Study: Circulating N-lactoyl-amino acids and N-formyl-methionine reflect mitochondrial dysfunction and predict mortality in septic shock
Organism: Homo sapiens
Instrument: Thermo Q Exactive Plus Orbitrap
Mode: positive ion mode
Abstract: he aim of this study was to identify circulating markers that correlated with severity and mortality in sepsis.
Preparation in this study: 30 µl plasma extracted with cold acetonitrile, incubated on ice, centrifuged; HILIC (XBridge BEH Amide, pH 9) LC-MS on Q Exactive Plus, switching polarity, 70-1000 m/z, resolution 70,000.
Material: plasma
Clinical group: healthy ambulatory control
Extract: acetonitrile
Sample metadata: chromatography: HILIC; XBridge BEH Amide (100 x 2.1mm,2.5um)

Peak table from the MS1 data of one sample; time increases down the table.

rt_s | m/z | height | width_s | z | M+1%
276 | 284.020 | 1.1e5 | 9 | - | -
276 | 253.978 | 8.5e4 | 7 | - | -
276 | 209.996 | 8.3e4 | 7 | - | -
276 | 73.076 | 6.9e4 | 27 | - | -
276 | 267.954 | 4.2e4 | 6 | - | -
276 | 276.025 | 3.6e4 | 7 | - | -
276 | 261.076 | 3.5e4 | 6 | - | -
276 | 264.033 | 2.9e4 | 7 | - | -
277 | 196.985 | 1.9e5 | 7 | - | -
277 | 389.131 | 9.2e4 | 9 | - | -
277 | 373.170 | 7.5e4 | 5 | - | -
277 | 395.152 | 4.6e4 | 10 | - | -
277 | 245.037 | 4.5e4 | 13 | - | -
277 | 311.936 | 4.3e4 | 9 | - | -
278 | 328.139 | 3.9e5 | 9 | 1 | 22
278 | 350.120 | 2.8e5 | 11 | 1 | 14
278 | 356.141 | 1.7e5 | 11 | - | -
278 | 367.150 | 1.4e5 | 7 | - | -
278 | 113.060 | 3.2e4 | 9 | - | -
279 | 128.953 | 6.8e5 | 7 | - | -
279 | 283.163 | 5.6e5 | 5 | - | -
279 | 273.121 | 5.2e5 | 5 | - | -
279 | 334.159 | 2.7e5 | 9 | - | -
279 | 294.213 | 2.4e5 | 5 | - | -
279 | 260.149 | 1.5e5 | 7 | - | -
279 | 236.162 | 1.5e5 | 5 | - | -
279 | 144.927 | 1.2e5 | 9 | - | -
279 | 96.922 | 1.0e5 | 32 | - | -
279 | 258.144 | 9.1e4 | 5 | - | -
279 | 141.065 | 8.1e4 | 6 | - | -
279 | 126.055 | 7.1e4 | 20 | - | -
279 | 107.967 | 5.9e4 | 23 | - | -
279 | 378.123 | 5.7e4 | 7 | - | -
279 | 199.180 | 5.4e4 | 28 | - | -
279 | 178.035 | 4.5e4 | 16 | - | -
279 | 214.089 | 3.4e4 | 32 | - | -
281 | 80.049 | 4.4e5 | 12 | - | -
281 | 247.201 | 2.8e5 | 6 | - | -
281 | 143.081 | 1.5e5 | 7 | - | -
281 | 317.207 | 1.1e5 | 5 | - | -
281 | 145.099 | 7.0e4 | 6 | - | -
281 | 136.062 | 5.8e4 | 96 | - | -
281 | 89.071 | 5.3e4 | 84 | - | -
281 | 206.067 | 4.9e4 | 27 | - | -
281 | 95.085 | 3.0e4 | 17 | - | -
282 | 156.077 | 4.9e5 | 12 | 1 | 10
282 | 88.076 | 4.9e5 | 11 | 1 | 6
282 | 202.155 | 3.1e5 | 6 | - | -
282 | 490.990 | 2.6e5 | 5 | - | -
282 | 136.075 | 1.6e5 | 7 | - | -
282 | 339.038 | 8.9e4 | 12 | - | -
282 | 249.992 | 8.7e4 | 5 | - | -
282 | 211.071 | 7.8e4 | 8 | - | -
282 | 108.044 | 4.5e4 | 18 | - | -
282 | 361.019 | 3.7e4 | 13 | - | -
283 | 104.142 | 2.3e5 | 11 | - | -
284 | 427.023 | 5.9e5 | 10 | 1 | 15
284 | 98.096 | 4.7e5 | 7 | - | -
284 | 104.102 | 3.3e5 | 11 | - | -
284 | 449.005 | 2.1e5 | 10 | - | -
284 | 638.052 | 2.0e5 | 8 | - | -
284 | 616.070 | 1.9e5 | 7 | 1 | 26
284 | 104.101 | 1.7e5 | 12 | - | -
284 | 115.087 | 5.5e4 | 15 | - | -
284 | 859.046 | 5.5e4 | 6 | - | -
284 | 115.095 | 4.1e4 | 6 | - | -
284 | 544.059 | 3.6e4 | 6 | - | -
284 | 632.044 | 3.6e4 | 6 | - | -
285 | 799.109 | 4.6e5 | 8 | 1 | 29
285 | 243.984 | 2.7e5 | 10 | - | -
285 | 175.108 | 2.4e5 | 7 | - | -
285 | 185.004 | 1.3e5 | 10 | - | -
285 | 206.028 | 1.1e5 | 6 | - | -
285 | 126.066 | 1.0e5 | 6 | - | -
285 | 821.091 | 8.2e4 | 6 | - | -
285 | 258.108 | 7.6e4 | 5 | - | -
285 | 141.040 | 5.3e4 | 6 | - | -
285 | 242.019 | 4.3e4 | 5 | - | -
285 | 223.055 | 3.0e4 | 7 | - | -
287 | 204.063 | 6.2e5 | 7 | - | -
287 | 307.026 | 5.4e5 | 8 | - | -
287 | 118.065 | 4.7e5 | 6 | - | -
287 | 121.065 | 3.6e5 | 6 | - | -
287 | 244.079 | 3.5e5 | 11 | 1 | 14
287 | 148.114 | 3.0e5 | 11 | - | -
287 | 183.078 | 2.7e5 | 6 | - | -
287 | 134.118 | 2.3e5 | 18 | - | -
287 | 843.073 | 2.0e5 | 7 | 1 | 26
287 | 306.030 | 1.5e5 | 8 | - | -
287 | 103.054 | 1.3e5 | 7 | - | -
287 | 241.079 | 1.2e5 | 6 | - | -
287 | 392.113 | 1.1e5 | 5 | - | -
287 | 323.000 | 1.1e5 | 11 | - | -
287 | 194.045 | 9.1e4 | 11 | - | -
287 | 815.082 | 8.7e4 | 6 | - | -
287 | 109.065 | 7.0e4 | 7 | - | -
287 | 77.038 | 6.8e4 | 6 | - | -
287 | 220.037 | 6.5e4 | 6 | - | -
287 | 654.026 | 6.3e4 | 8 | - | -
287 | 612.139 | 4.5e4 | 5 | - | -
287 | 385.003 | 4.4e4 | 8 | - | -
287 | 228.232 | 4.3e4 | 36 | - | -
287 | 260.053 | 3.7e4 | 9 | - | -
287 | 327.008 | 3.3e4 | 24 | - | -
288 | 226.045 | 6.0e5 | 8 | - | -
288 | 349.073 | 1.9e5 | 7 | - | -
288 | 107.049 | 1.7e5 | 7 | - | -
288 | 495.075 | 1.7e5 | 7 | - | -
288 | 134.060 | 1.5e5 | 8 | - | -
288 | 137.060 | 1.3e5 | 6 | - | -
288 | 385.070 | 1.0e5 | 6 | - | -
288 | 494.078 | 8.4e4 | 7 | - | -
288 | 286.128 | 7.1e4 | 7 | - | -
288 | 216.027 | 6.3e4 | 8 | - | -
288 | 96.056 | 4.2e4 | 7 | - | -
288 | 281.029 | 3.3e4 | 5 | - | -
288 | 200.996 | 3.2e4 | 5 | - | -
289 | 390.105 | 3.0e5 | 7 | - | -
289 | 408.073 | 2.7e5 | 6 | - | -
289 | 245.947 | 2.2e5 | 6 | - | -
289 | 197.103 | 1.8e5 | 6 | - | -
289 | 221.075 | 1.6e5 | 7 | - | -
289 | 613.094 | 1.0e5 | 6 | - | -
289 | 241.154 | 9.8e4 | 6 | - | -
289 | 413.083 | 8.2e4 | 5 | - | -
289 | 144.009 | 7.9e4 | 5 | - | -
289 | 223.966 | 7.0e4 | 7 | - | -
289 | 383.057 | 6.2e4 | 6 | - | -
289 | 197.053 | 5.8e4 | 13 | - | -
289 | 365.047 | 4.7e4 | 9 | - | -
289 | 267.929 | 4.5e4 | 8 | - | -
289 | 472.951 | 4.4e4 | 7 | - | -
289 | 142.123 | 3.5e4 | 6 | - | -
290 | 160.037 | 6.7e5 | 6 | - | -
290 | 119.084 | 3.1e5 | 6 | - | -
290 | 139.052 | 3.0e5 | 7 | - | -
290 | 407.075 | 2.6e5 | 7 | - | -
290 | 201.984 | 2.1e5 | 7 | - | -
290 | 93.057 | 9.0e4 | 7 | - | -
290 | 169.058 | 8.9e4 | 7 | - | -
290 | 181.046 | 8.9e4 | 8 | - | -
290 | 176.011 | 8.7e4 | 5 | - | -
290 | 406.079 | 8.5e4 | 7 | - | -
290 | 288.123 | 6.7e4 | 5 | - | -
290 | 92.049 | 5.3e4 | 5 | - | -
291 | 122.081 | 7.0e5 | 15 | - | -
291 | 136.043 | 4.6e5 | 8 | - | -
291 | 316.982 | 3.6e5 | 4 | - | -
291 | 441.997 | 3.5e5 | 4 | - | -
291 | 463.978 | 2.3e5 | 4 | - | -
291 | 162.050 | 2.2e5 | 9 | - | -
291 | 337.109 | 1.9e5 | 7 | - | -
291 | 475.064 | 1.6e5 | 9 | - | -
291 | 307.095 | 1.3e5 | 5 | - | -
291 | 350.049 | 1.3e5 | 4 | - | -
291 | 198.021 | 8.9e4 | 6 | - | -
291 | 782.568 | 8.6e4 | 29 | - | -
291 | 319.062 | 7.7e4 | 5 | - | -
291 | 337.142 | 7.4e4 | 8 | - | -
291 | 205.057 | 6.2e4 | 11 | - | -
291 | 279.084 | 6.0e4 | 14 | - | -
291 | 195.121 | 5.4e4 | 11 | - | -
291 | 194.102 | 3.9e4 | 14 | - | -
291 | 810.600 | 3.8e4 | 11 | - | -
291 | 237.087 | 3.3e4 | 5 | - | -
291 | 477.213 | 3.1e4 | 12 | - | -
293 | 80.049 | 5.8e5 | 15 | 1 | 8
293 | 74.024 | 3.7e5 | 6 | - | -
293 | 273.018 | 3.5e5 | 8 | - | -
293 | 98.035 | 2.2e5 | 11 | - | -
293 | 157.097 | 2.2e5 | 7 | - | -
293 | 692.026 | 1.4e5 | 7 | - | -
293 | 150.000 | 1.2e5 | 9 | - | -
293 | 187.108 | 6.5e4 | 13 | - | -
293 | 115.050 | 5.6e4 | 13 | - | -
293 | 79.042 | 5.6e4 | 5 | - | -
293 | 421.016 | 4.5e4 | 7 | - | -
293 | 496.339 | 3.2e4 | 12 | - | -
293 | 113.060 | 2.8e4 | 8 | - | -
294 | 493.130 | 6.3e5 | 6 | - | -
294 | 618.144 | 3.3e5 | 6 | - | -
294 | 130.050 | 2.6e5 | 7 | - | -
294 | 115.061 | 1.8e5 | 11 | - | -
294 | 158.081 | 1.7e5 | 6 | - | -
294 | 212.103 | 1.4e5 | 6 | - | -
294 | 140.070 | 1.4e5 | 6 | - | -
294 | 315.127 | 1.4e5 | 6 | - | -
294 | 607.537 | 1.2e5 | 5 | - | -
294 | 534.038 | 1.2e5 | 6 | - | -
294 | 586.553 | 1.1e5 | 4 | - | -
294 | 368.115 | 1.0e5 | 5 | - | -
294 | 147.076 | 8.8e4 | 14 | - | -
294 | 96.081 | 8.2e4 | 6 | - | -
294 | 546.029 | 7.9e4 | 6 | - | -
294 | 283.082 | 6.9e4 | 6 | - | -
294 | 301.118 | 6.7e4 | 6 | - | -
294 | 760.581 | 5.2e4 | 8 | - | -
294 | 784.580 | 5.0e4 | 6 | - | -
294 | 245.124 | 2.6e4 | 8 | - | -
295 | 108.011 | 6.4e5 | 7 | - | -
295 | 300.174 | 6.2e5 | 6 | - | -
295 | 167.048 | 4.4e5 | 7 | - | -
295 | 795.058 | 3.1e5 | 6 | 1 | 28
295 | 127.021 | 2.9e5 | 7 | - | -
295 | 648.062 | 2.7e5 | 6 | - | -
295 | 218.092 | 2.6e5 | 7 | - | -
295 | 501.066 | 2.5e5 | 5 | - | -
295 | 670.044 | 2.1e5 | 6 | 1 | 38
295 | 376.051 | 1.7e5 | 7 | - | -
295 | 143.048 | 1.6e5 | 7 | - | -
295 | 626.079 | 1.4e5 | 5 | - | -
295 | 127.019 | 1.3e5 | 7 | - | -
295 | 159.113 | 1.2e5 | 13 | - | -
295 | 99.066 | 1.1e5 | 18 | - | -
295 | 660.051 | 1.0e5 | 5 | - | -
295 | 721.560 | 9.7e4 | 5 | - | -
295 | 495.125 | 9.5e4 | 5 | - | -
295 | 218.150 | 8.7e4 | 5 | - | -
295 | 253.032 | 8.3e4 | 5 | - | -
295 | 286.107 | 8.0e4 | 6 | - | -
295 | 134.081 | 7.5e4 | 6 | - | -
295 | 535.036 | 6.8e4 | 5 | - | -
295 | 539.021 | 6.0e4 | 6 | - | -
295 | 188.128 | 5.9e4 | 5 | - | -
295 | 147.113 | 4.6e4 | 12 | - | -
295 | 112.076 | 3.5e4 | 15 | - | -
295 | 220.030 | 3.4e4 | 5 | - | -
296 | 85.028 | 6.6e5 | 5 | - | -
296 | 381.105 | 3.6e5 | 8 | - | -
296 | 397.079 | 2.5e5 | 6 | - | -
296 | 114.055 | 2.3e5 | 12 | - | -
296 | 163.978 | 1.6e5 | 9 | - | -
296 | 817.040 | 1.3e5 | 7 | - | -
296 | 332.110 | 1.3e5 | 6 | - | -
296 | 597.544 | 7.9e4 | 5 | - | -
296 | 338.130 | 6.8e4 | 6 | - | -
296 | 120.102 | 5.7e4 | 11 | - | -
296 | 103.050 | 5.6e4 | 17 | - | -
296 | 547.025 | 4.6e4 | 7 | - | -
296 | 185.092 | 4.0e4 | 11 | - | -
296 | 93.021 | 3.9e4 | 8 | - | -
296 | 132.065 | 3.6e4 | 12 | - | -
296 | 414.006 | 3.4e4 | 5 | - | -
297 | 322.156 | 6.6e5 | 7 | - | -
297 | 420.014 | 6.0e5 | 9 | - | -
297 | 117.073 | 3.3e5 | 6 | - | -
297 | 441.997 | 3.2e5 | 7 | - | -
297 | 174.112 | 3.2e5 | 9 | - | -
297 | 545.029 | 3.2e5 | 8 | - | -
297 | 295.000 | 3.1e5 | 11 | - | -
297 | 567.012 | 2.2e5 | 4 | - | -
297 | 839.021 | 1.2e5 | 7 | - | -
297 | 97.040 | 9.9e4 | 40 | - | -
297 | 435.988 | 8.2e4 | 7 | - | -
297 | 556.020 | 7.1e4 | 5 | - | -
297 | 101.035 | 4.0e4 | 21 | - | -
299 | 205.121 | 7.2e5 | 6 | - | -
299 | 316.982 | 4.8e5 | 7 | - | -
299 | 185.960 | 3.0e5 | 6 | - | -
299 | 208.139 | 2.9e5 | 6 | - | -
299 | 104.992 | 2.3e5 | 8 | - | -
299 | 463.979 | 1.9e5 | 5 | - | -
299 | 350.049 | 1.5e5 | 5 | - | -
299 | 244.111 | 1.4e5 | 5 | - | -
299 | 230.133 | 1.3e5 | 14 | - | -
299 | 242.079 | 1.1e5 | 6 | - | -
299 | 211.012 | 1.0e5 | 11 | - | -
299 | 210.160 | 8.2e4 | 5 | - | -
299 | 199.001 | 8.2e4 | 9 | - | -
299 | 188.176 | 8.2e4 | 14 | - | -
299 | 124.076 | 6.9e4 | 5 | - | -
299 | 374.940 | 6.0e4 | 6 | - | -
301 | 307.031 | 3.6e5 | 5 | - | -
301 | 116.110 | 1.7e5 | 7 | - | -
301 | 95.060 | 1.3e5 | 9 | - | -
301 | 147.121 | 1.1e5 | 6 | - | -
301 | 87.055 | 4.7e4 | 43 | - | -
301 | 178.035 | 4.0e4 | 9 | - | -
301 | 88.022 | 3.6e4 | 18 | - | -
302 | 160.037 | 5.7e5 | 7 | - | -
302 | 84.081 | 5.6e5 | 9 | - | -
302 | 251.136 | 3.8e5 | 5 | - | -
302 | 228.086 | 3.4e5 | 6 | - | -
302 | 156.073 | 2.8e5 | 6 | - | -
302 | 359.124 | 2.3e5 | 16 | 1 | 23
302 | 153.063 | 2.1e5 | 7 | - | -
302 | 197.090 | 1.8e5 | 5 | - | -
302 | 430.161 | 1.8e5 | 11 | - | -
302 | 413.083 | 1.0e5 | 8 | - | -
302 | 330.097 | 5.7e4 | 22 | - | -
302 | 334.137 | 5.1e4 | 11 | - | -
302 | 263.055 | 5.0e4 | 7 | - | -
303 | 134.091 | 5.9e5 | 6 | - | -
303 | 233.063 | 4.6e5 | 7 | - | -
303 | 195.074 | 4.5e5 | 3 | - | -
303 | 131.081 | 4.2e5 | 6 | - | -
303 | 408.073 | 4.2e5 | 6 | - | -
303 | 175.108 | 3.6e5 | 12 | - | -
303 | 204.030 | 3.6e5 | 5 | - | -
303 | 224.113 | 2.7e5 | 12 | - | -
303 | 98.060 | 2.3e5 | 9 | - | -
303 | 228.010 | 2.2e5 | 6 | - | -
303 | 167.074 | 2.1e5 | 10 | - | -
303 | 199.069 | 2.0e5 | 6 | - | -
303 | 231.134 | 2.0e5 | 7 | - | -
303 | 212.103 | 1.7e5 | 6 | - | -
303 | 359.135 | 1.4e5 | 8 | - | -
303 | 71.062 | 1.3e5 | 5 | - | -
303 | 286.119 | 1.3e5 | 5 | - | -
303 | 169.058 | 1.2e5 | 7 | - | -
303 | 501.198 | 9.8e4 | 18 | - | -
303 | 265.116 | 9.0e4 | 6 | - | -
303 | 572.235 | 5.2e4 | 20 | - | -
303 | 71.072 | 4.5e4 | 7 | - | -
304 | 225.046 | 5.8e5 | 15 | - | -
304 | 403.141 | 3.6e5 | 14 | - | -
304 | 145.097 | 3.3e5 | 9 | - | -
304 | 395.156 | 3.1e5 | 13 | - | -
304 | 390.105 | 3.0e5 | 14 | - | -
304 | 219.047 | 2.9e5 | 6 | - | -
304 | 176.128 | 2.4e5 | 5 | - | -
304 | 541.083 | 2.2e5 | 6 | - | -
304 | 252.095 | 2.0e5 | 5 | - | -
304 | 158.092 | 1.7e5 | 6 | - | -
304 | 249.096 | 1.4e5 | 14 | - | -
304 | 547.103 | 1.2e5 | 11 | - | -
304 | 288.086 | 9.9e4 | 8 | - | -
304 | 71.073 | 9.4e4 | 6 | - | -
304 | 187.079 | 9.1e4 | 12 | - | -
304 | 236.103 | 6.9e4 | 7 | - | -
304 | 299.085 | 6.0e4 | 7 | - | -
304 | 780.550 | 5.9e4 | 11 | - | -
306 | 116.030 | 7.3e5 | 6 | - | -
306 | 174.124 | 4.6e5 | 8 | - | -
306 | 80.948 | 4.0e5 | 8 | - | -
306 | 396.126 | 2.9e5 | 14 | - | -
306 | 227.083 | 2.0e5 | 14 | - | -
306 | 197.053 | 2.0e5 | 13 | - | -
306 | 98.035 | 1.4e5 | 5 | - | -
306 | 118.090 | 1.3e5 | 5 | - | -
306 | 394.152 | 4.9e4 | 11 | - | -
307 | 86.096 | 5.3e5 | 15 | - | -
307 | 221.063 | 3.4e5 | 14 | - | -
307 | 240.095 | 2.8e5 | 6 | - | -
307 | 230.113 | 2.7e5 | 6 | - | -
307 | 203.065 | 1.4e5 | 13 | - | -
307 | 183.074 | 8.2e4 | 3 | - | -
307 | 203.074 | 7.0e4 | 5 | - | -
308 | 198.087 | 6.5e5 | 5 | - | -
308 | 174.087 | 5.4e5 | 16 | 1 | 9
308 | 118.122 | 4.9e5 | 24 | - | -
308 | 178.053 | 4.8e5 | 9 | - | -
308 | 182.048 | 3.9e5 | 12 | - | -
308 | 261.088 | 3.8e5 | 13 | - | -
308 | 96.044 | 3.7e5 | 7 | - | -
308 | 82.945 | 3.2e5 | 9 | - | -
308 | 88.039 | 1.9e5 | 13 | - | -
308 | 243.095 | 1.6e5 | 5 | - | -
308 | 186.076 | 1.5e5 | 6 | - | -
308 | 96.922 | 1.4e5 | 9 | - | -
308 | 509.162 | 1.2e5 | 5 | - | -
308 | 413.095 | 1.1e5 | 18 | - | -
308 | 519.101 | 1.1e5 | 9 | - | -
308 | 227.944 | 9.1e4 | 12 | - | -
308 | 104.053 | 8.8e4 | 11 | - | -
308 | 123.055 | 8.8e4 | 22 | - | -
308 | 110.072 | 8.8e4 | 7 | - | -
308 | 158.081 | 8.3e4 | 14 | - | -
308 | 241.129 | 7.7e4 | 8 | - | -
308 | 166.081 | 7.6e4 | 8 | - | -
308 | 203.148 | 7.6e4 | 10 | - | -
308 | 217.118 | 7.6e4 | 16 | - | -
308 | 95.049 | 6.9e4 | 11 | - | -
308 | 196.865 | 6.5e4 | 6 | - | -
308 | 133.105 | 6.4e4 | 13 | - | -
308 | 318.970 | 5.5e4 | 8 | - | -
308 | 320.966 | 5.3e4 | 5 | - | -
308 | 285.903 | 5.1e4 | 6 | - | -
309 | 123.044 | 3.3e5 | 12 | - | -
309 | 334.093 | 3.2e5 | 8 | - | -
309 | 204.087 | 2.7e5 | 6 | - | -
309 | 239.106 | 2.0e5 | 9 | - | -
309 | 340.113 | 1.9e5 | 8 | - | -
309 | 150.077 | 1.6e5 | 6 | - | -
309 | 126.055 | 1.3e5 | 24 | - | -
309 | 203.102 | 1.0e5 | 11 | - | -
309 | 184.072 | 8.7e4 | 6 | - | -
309 | 192.087 | 8.2e4 | 8 | - | -
309 | 201.087 | 6.8e4 | 9 | - | -
309 | 224.043 | 3.5e4 | 8 | - | -
310 | 89.042 | 4.9e5 | 8 | - | -
310 | 127.039 | 3.1e5 | 9 | - | -
310 | 188.070 | 1.9e5 | 14 | - | -
310 | 133.032 | 1.6e5 | 9 | - | -
310 | 119.049 | 1.6e5 | 11 | - | -
310 | 169.080 | 1.4e5 | 8 | - | -
310 | 203.114 | 1.3e5 | 7 | - | -
310 | 109.029 | 1.3e5 | 8 | - | -
310 | 317.128 | 1.1e5 | 5 | - | -
310 | 115.050 | 1.1e5 | 14 | - | -
